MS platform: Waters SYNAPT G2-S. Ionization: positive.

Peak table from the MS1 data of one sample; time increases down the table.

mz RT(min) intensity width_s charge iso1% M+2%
384.332 12.22 2.3e2 2 - - -
453.281 12.22 4.8e2 3 - - -
399.359 12.22 4.4e2 4 - - -
285.334 12.22 3.6e2 3 - - -
305.304 12.22 3.2e2 3 - - -
327.236 12.22 2.7e2 3 - - -
761.474 12.22 2.6e2 3 - - -
909.720 12.22 2.5e2 1 - - -
792.661 12.23 4.1e2 2 1 47 -
927.726 12.23 4.0e2 4 - - -
124.087 12.23 3.7e2 2 - - -
301.139 12.23 3.1e2 3 - - -
89.060 12.23 2.5e2 3 - - -
280.265 12.23 3.0e2 2 - - -
591.260 12.23 4.2e2 3 - - -
394.313 12.23 2.8e2 2 - - -
321.241 12.23 2.8e2 4 - - -
351.100 12.23 2.5e2 3 - - -
451.368 12.24 4.8e2 3 - - -
513.418 12.24 4.0e2 2 - - -
261.129 12.24 3.2e2 1 - - -
335.279 12.24 3.2e2 5 - - -
151.097 12.24 2.8e2 5 - - -
540.448 12.24 3.2e2 3 - - -
817.583 12.24 2.4e2 3 - - -
526.315 12.24 2.4e2 3 - - -
1056.361 12.24 2.7e2 6 - - -
383.184 12.24 2.5e2 4 - - -
631.622 12.25 3.4e2 9 - - -
428.037 12.25 3.3e2 6 - - -
604.326 12.25 2.6e2 4 - - -
631.558 12.25 2.6e2 2 - - -
772.608 12.25 2.4e2 3 - - -
556.450 12.25 4.3e2 2 - - -
372.346 12.25 4.2e2 1 - - -
366.141 12.25 3.2e2 2 - - -
635.283 12.25 3.2e2 5 - - -
119.087 12.25 2.7e2 2 - - -
151.039 12.25 2.3e2 6 - - -
451.362 12.25 4.6e2 6 - - -
381.252 12.25 4.2e2 6 - - -
437.318 12.25 3.0e2 6 - - -
379.305 12.25 2.5e2 6 - - -
936.572 12.26 5.2e2 3 - - -
517.372 12.26 3.9e2 10 - - -
305.304 12.26 3.0e2 2 - - -
140.002 12.26 2.8e2 10 - - -
551.503 12.26 2.4e2 2 - - -
457.312 12.26 2.3e2 2 - - -
301.138 12.26 4.4e2 2 - - -
175.134 12.26 2.6e2 4 - - -
511.187 12.26 2.4e2 2 - - -
533.343 12.26 2.4e2 2 - - -
329.250 12.27 4.9e2 11 - - -
350.254 12.27 3.9e2 2 - - -
441.299 12.27 2.9e2 3 - - -
469.395 12.27 2.8e2 2 - - -
607.559 12.27 3.5e2 7 - - -
467.375 12.27 2.9e2 5 - - -
621.326 12.28 2.5e2 1 - - -
911.734 12.28 4.3e2 4 - - -
417.332 12.28 3.8e2 3 - - -
730.937 12.28 3.1e2 5 - - -
408.339 12.29 2.3e2 2 - - -
600.471 12.29 4.8e2 3 - - -
417.337 12.29 3.3e2 6 - - -
849.524 12.29 4.9e2 8 - - -
473.341 12.29 4.0e2 4 - - -
140.003 12.29 2.8e2 1 - - -
421.348 12.30 4.6e2 3 - - -
623.303 12.30 3.2e2 5 - - -
399.330 12.30 2.6e2 1 - - -
561.397 12.30 2.6e2 7 - - -
927.713 12.30 4.5e2 3 - - -
579.533 12.30 3.9e2 4 - - -
925.700 12.30 3.5e2 3 - - -
583.330 12.30 3.2e2 4 - - -
366.283 12.30 3.0e2 5 - - -
575.506 12.30 2.8e2 1 - - -
731.434 12.30 2.7e2 4 - - -
272.256 12.30 2.4e2 2 - - -
909.721 12.30 3.7e2 5 - - -
447.358 12.30 2.9e2 1 - - -
628.496 12.30 2.4e2 2 - - -
335.281 12.30 2.3e2 2 - - -
325.211 12.31 3.6e2 3 - - -
510.689 12.31 3.2e2 5 - - -
473.348 12.32 3.7e2 3 - - -
444.333 12.32 3.4e2 12 - - -
333.329 12.32 3.3e2 2 - - -
849.512 12.32 3.2e2 3 1 83 -
620.314 12.32 2.9e2 11 - - -
187.147 12.32 2.4e2 3 - - -
366.142 12.32 2.4e2 3 - - -
594.761 12.32 2.3e2 5 - - -
911.729 12.32 5.3e2 1 - - -
767.656 12.32 4.5e2 5 - - -
805.494 12.32 3.7e2 4 - - -
619.315 12.32 3.6e2 2 - - -
194.118 12.32 3.3e2 3 - - -
441.297 12.32 3.2e2 2 - - -
929.722 12.33 4.8e2 5 - - -
105.034 12.33 3.7e2 10 - - -
768.118 12.33 3.2e2 2 - - -
577.308 12.33 2.8e2 3 - - -
557.440 12.33 2.5e2 9 - - -
540.451 12.33 2.5e2 4 - - -
422.343 12.33 2.5e2 2 - - -
575.287 12.33 4.8e2 3 - - -
385.068 12.33 2.9e2 4 - - -
761.589 12.33 2.6e2 3 - - -
192.160 12.33 2.4e2 4 - - -
421.355 12.33 2.3e2 3 - - -
644.496 12.34 4.2e2 3 - - -
443.336 12.34 2.6e2 6 - - -
1020.368 12.34 4.1e2 1 - - -
787.587 12.34 3.4e2 4 - - -
575.502 12.34 3.0e2 8 - - -
526.315 12.34 2.6e2 5 - - -
632.565 12.34 2.5e2 6 - - -
407.338 12.34 4.3e2 3 - - -
927.695 12.34 2.7e2 3 1 55 -
746.530 12.34 2.5e2 7 - - -
702.500 12.35 3.2e2 6 - - -
384.335 12.35 3.1e2 7 - - -
583.324 12.37 4.7e2 5 - - -
911.734 12.37 3.9e2 3 - - -
533.350 12.37 2.3e2 5 - - -
400.378 12.38 2.8e2 4 - - -
942.700 12.38 2.7e2 5 1 65 -
482.407 12.38 2.6e2 10 - - -
496.421 12.38 2.4e2 3 - - -
1035.391 12.38 4.6e2 2 - - -
930.725 12.38 2.6e2 2 - - -
927.727 12.38 4.8e2 5 - - -
473.343 12.38 3.1e2 5 - - -
954.731 12.38 2.8e2 1 - - -
771.610 12.38 2.8e2 4 - - -
526.429 12.38 2.7e2 5 - - -
467.379 12.38 2.5e2 4 - - -
495.390 12.38 2.5e2 6 - - -
732.547 12.38 2.4e2 6 - - -
280.263 12.38 2.3e2 5 - - -
204.087 12.40 3.4e2 2 - - -
804.479 12.40 3.2e2 1 - - -
579.539 12.40 3.7e2 2 - - -
925.710 12.40 3.0e2 2 - - -
371.327 12.40 2.8e2 3 - - -
785.572 12.40 2.7e2 2 - - -
619.314 12.40 3.1e2 2 - - -
532.388 12.40 3.0e2 2 - - -
621.332 12.41 5.1e2 7 - - -
468.388 12.41 5.0e2 3 - - -
170.130 12.41 3.2e2 2 - - -
354.285 12.41 2.8e2 5 - - -
351.100 12.41 2.8e2 9 - - -
205.086 12.41 2.4e2 5 - - -
255.232 12.41 2.3e2 2 - - -
928.723 12.41 4.5e2 3 - - -
441.296 12.41 4.1e2 3 - - -
457.303 12.41 3.5e2 12 - - -
799.563 12.41 2.6e2 3 - - -
849.528 12.41 2.5e2 2 - - -
313.275 12.41 2.4e2 1 - - -
644.497 12.42 3.4e2 4 - - -
413.284 12.42 3.1e2 1 - - -
716.436 12.42 3.0e2 2 - - -
399.327 12.42 2.9e2 6 - - -
892.550 12.42 2.6e2 2 - - -
766.532 12.42 2.5e2 1 - - -
1131.803 12.42 2.5e2 1 1 100 -
604.543 12.42 2.7e2 2 - - -
672.409 12.42 2.5e2 7 - - -
1020.364 12.42 2.3e2 3 - - -
381.254 12.43 4.7e2 2 - - -
760.460 12.43 4.3e2 2 - - -
343.297 12.43 3.6e2 4 - - -
930.746 12.43 2.9e2 3 - - -
279.232 12.43 4.2e2 1 - - -
797.628 12.43 2.9e2 7 - - -
325.274 12.43 2.3e2 3 - - -
804.493 12.43 3.6e2 3 - - -
658.477 12.43 3.2e2 2 - - -
493.387 12.43 3.0e2 3 - - -
360.364 12.43 2.7e2 8 - - -
854.581 12.43 2.6e2 5 - - -
301.140 12.44 3.8e2 9 - - -
607.557 12.45 3.2e2 3 - - -
427.307 12.45 4.1e2 8 - - -
614.447 12.45 3.2e2 3 - - -
281.247 12.45 3.1e2 7 - - -
925.696 12.45 2.9e2 5 - - -
855.588 12.45 2.9e2 4 - - -
325.215 12.45 2.7e2 4 - - -
941.702 12.45 2.8e2 5 - - -
886.725 12.45 2.8e2 2 - - -
619.309 12.45 2.4e2 5 - - -
810.565 12.45 2.3e2 3 - - -
444.332 12.46 3.7e2 3 - - -
848.507 12.46 3.2e2 3 - - -
341.093 12.46 3.2e2 6 - - -
427.212 12.46 2.6e2 4 - - -
419.316 12.46 3.3e2 4 - - -
798.626 12.46 2.6e2 2 - - -
579.534 12.47 5.0e2 2 - - -
421.343 12.47 3.6e2 7 - - -
510.689 12.47 3.4e2 2 - - -
205.087 12.47 2.8e2 1 - - -
599.505 12.47 2.6e2 2 - - -
929.709 12.47 4.4e2 4 - - -
335.280 12.47 2.8e2 4 - - -
526.393 12.47 2.4e2 2 - - -
767.651 12.47 4.5e2 2 - - -
766.527 12.47 3.6e2 2 - - -
623.293 12.47 3.3e2 5 - - -
570.418 12.47 3.1e2 3 - - -
614.484 12.47 2.7e2 6 - - -
797.631 12.47 2.5e2 2 - - -
1020.374 12.47 2.2e2 3 - - -
372.348 12.48 4.2e2 7 - - -
488.360 12.48 3.1e2 2 - - -
325.213 12.48 3.0e2 4 - - -
121.028 12.48 2.5e2 1 - - -
783.570 12.48 2.3e2 3 - - -
1131.799 12.48 3.9e2 11 - - -
493.392 12.48 3.5e2 3 - - -
329.319 12.48 3.5e2 6 - - -
930.742 12.48 3.2e2 2 - - -
417.333 12.48 3.0e2 2 - - -
290.089 12.48 4.1e2 6 - - -
772.614 12.48 3.1e2 5 - - -
369.349 12.48 2.7e2 2 - - -
731.433 12.48 2.5e2 3 - - -
644.490 12.48 2.4e2 6 - - -
594.762 12.48 2.4e2 3 - - -
556.440 12.49 3.9e2 10 - - -
570.426 12.49 2.6e2 3 - - -
810.553 12.49 4.0e2 4 1 59 -
943.713 12.49 3.1e2 3 - - -
614.447 12.49 2.9e2 4 - - -
583.322 12.49 2.7e2 3 - - -
330.253 12.49 2.5e2 2 - - -
111.092 12.49 5.4e2 3 - - -
954.722 12.49 4.1e2 1 - - -
927.697 12.49 3.5e2 1 - - -
767.533 12.49 2.9e2 6 - - -
942.709 12.50 3.1e2 3 - - -
854.590 12.50 3.7e2 2 - - -
355.285 12.50 2.4e2 3 - - -
383.184 12.50 2.4e2 3 - - -
771.610 12.51 3.7e2 4 - - -
140.002 12.51 2.9e2 3 - - -
321.242 12.51 2.9e2 2 - - -
627.536 12.51 2.9e2 3 - - -
441.297 12.51 2.8e2 6 - - -
766.531 12.52 5.0e2 6 - - -
421.232 12.52 3.8e2 5 - - -
767.649 12.52 4.3e2 1 - - -
621.337 12.52 3.8e2 3 - - -
453.283 12.52 3.4e2 7 - - -
343.297 12.52 3.3e2 7 - - -
444.333 12.52 3.0e2 3 - - -
167.156 12.52 2.6e2 2 - - -
985.735 12.52 2.5e2 4 - - -
912.735 12.52 3.6e2 5 - - -
910.718 12.52 3.6e2 4 - - -
379.306 12.52 3.5e2 2 - - -
282.279 12.52 3.1e2 3 - - -
787.580 12.52 3.0e2 3 - - -
334.339 12.52 3.0e2 7 - - -
281.248 12.52 2.8e2 6 - - -
151.098 12.52 2.5e2 3 - - -
194.119 12.52 2.3e2 3 - - -
663.449 12.52 2.3e2 4 - - -
1132.799 12.52 2.3e2 2 - - -
360.364 12.53 2.6e2 5 - - -
329.316 12.53 4.6e2 1 - - -
955.735 12.53 3.5e2 8 - - -
258.279 12.53 2.6e2 3 - - -
301.142 12.53 2.5e2 2 - - -
577.516 12.54 4.9e2 11 - - -
811.571 12.54 2.3e2 4 - - -
510.685 12.54 2.3e2 3 - - -
597.342 12.54 4.8e2 2 - - -
607.561 12.54 2.9e2 6 - - -
615.495 12.54 2.4e2 3 - - -
565.313 12.54 2.4e2 3 - - -
954.733 12.54 3.7e2 3 - - -
413.268 12.54 3.4e2 2 - - -
658.472 12.54 3.1e2 1 - - -
268.264 12.55 5.4e2 9 - - -
413.287 12.55 4.3e2 2 - - -
575.504 12.55 3.5e2 4 - - -
812.544 12.55 2.9e2 8 - - -
813.589 12.55 2.6e2 6 - - -
813.606 12.55 2.5e2 2 - - -
488.357 12.55 2.4e2 2 - - -
855.585 12.55 2.3e2 2 - - -
327.078 12.55 2.3e2 4 - - -
518.198 12.55 5.3e2 1 - - -
415.322 12.55 3.5e2 4 - - -
793.677 12.55 3.1e2 3 - - -
367.190 12.55 2.5e2 8 - - -
217.106 12.55 2.4e2 2 - - -
926.703 12.55 2.3e2 5 - - -
929.744 12.56 5.3e2 6 1 58 -
791.564 12.56 3.4e2 6 - - -
343.230 12.56 2.4e2 2 - - -
619.317 12.56 4.4e2 2 - - -
797.629 12.56 3.1e2 12 - - -
723.508 12.56 2.6e2 2 - - -
730.932 12.56 2.6e2 5 - - -
366.139 12.56 2.5e2 4 - - -
943.701 12.56 2.5e2 4 - - -
912.727 12.56 4.3e2 2 - - -
393.310 12.56 3.5e2 11 - - -
341.094 12.56 3.0e2 2 - - -
187.146 12.56 2.8e2 7 - - -
635.458 12.56 2.7e2 6 - - -
296.295 12.56 2.4e2 5 - - -
658.510 12.56 2.4e2 6 - - -
685.550 12.56 2.3e2 4 - - -
943.721 12.57 3.3e2 3 1 87 -
942.718 12.57 3.2e2 4 - - -
623.292 12.57 3.2e2 3 - - -
409.284 12.57 2.5e2 2 - - -
282.280 12.57 2.5e2 4 - - -
335.124 12.57 5.4e2 4 - - -
1035.378 12.57 3.7e2 4 - - -
605.612 12.57 3.2e2 2 - - -
512.414 12.57 2.8e2 5 - - -
417.334 12.57 2.8e2 5 - - -
227.201 12.57 2.7e2 5 - - -
603.322 12.57 4.9e2 6 - - -
618.617 12.57 2.8e2 5 - - -
634.452 12.58 5.4e2 1 - - -
622.797 12.58 4.6e2 2 - - -
363.310 12.58 3.3e2 4 - - -
383.309 12.58 2.3e2 4 - - -
443.336 12.58 4.4e2 1 - - -
1145.802 12.58 2.5e2 4 - - -
424.362 12.58 2.4e2 4 - - -
946.780 12.58 2.3e2 4 - - -
619.312 12.59 3.5e2 9 - - -
591.500 12.59 2.7e2 6 - - -
604.539 12.59 2.6e2 4 - - -
589.483 12.59 2.6e2 5 - - -
767.533 12.59 2.4e2 3 - - -
151.097 12.59 5.5e2 7 - - -
290.090 12.59 3.7e2 1 - - -
925.701 12.59 3.2e2 4 - - -
883.697 12.59 3.2e2 9 - - -
415.318 12.59 2.3e2 4 - - -
171.150 12.59 4.0e2 5 - - -
526.431 12.59 3.6e2 7 - - -
369.126 12.59 2.7e2 9 - - -
813.600 12.59 2.5e2 3 - - -
272.259 12.60 5.2e2 9 - - -
955.752 12.60 3.6e2 7 - - -
325.216 12.60 3.3e2 4 - - -
369.352 12.62 4.8e2 4 - - -
941.694 12.63 3.3e2 14 - - -
540.445 12.63 2.6e2 4 - - -
1034.388 12.63 2.4e2 4 1 62 -
730.932 12.64 4.2e2 4 - - -
663.447 12.64 3.3e2 5 - - -
407.339 12.64 2.5e2 3 - - -
941.711 12.64 4.1e2 1 - - -
471.237 12.64 3.8e2 6 - - -
279.232 12.64 3.6e2 15 - - -
703.543 12.64 2.5e2 2 - - -
1034.380 12.64 5.0e2 5 1 30 -
1131.792 12.64 4.2e2 4 1 91 -
909.721 12.64 4.0e2 2 - - -
761.587 12.64 3.2e2 6 - - -
955.687 12.64 2.9e2 2 - - -
329.253 12.65 5.2e2 2 - - -
926.700 12.65 3.5e2 3 - - -
372.344 12.65 3.2e2 2 - - -
591.428 12.65 3.1e2 4 - - -
133.087 12.65 2.5e2 2 - - -
586.592 12.65 2.4e2 7 - - -
570.421 12.65 2.3e2 4 - - -
139.123 12.65 2.3e2 1 - - -
618.617 12.65 4.4e2 1 - - -
885.707 12.65 4.1e2 1 - - -
369.295 12.65 3.8e2 1 - - -
787.590 12.65 3.5e2 5 - - -
598.331 12.65 3.5e2 1 - - -
507.307 12.65 3.4e2 5 - - -
579.537 12.66 3.4e2 12 - - -
782.649 12.66 3.1e2 6 - - -
330.254 12.66 2.8e2 2 - - -
485.348 12.66 2.7e2 4 - - -
427.305 12.66 5.4e2 2 - - -
943.721 12.66 3.9e2 2 - - -
204.087 12.66 2.6e2 4 - - -
951.703 12.66 2.5e2 4 - - -
971.740 12.66 2.4e2 1 - - -
227.201 12.66 3.9e2 2 - - -
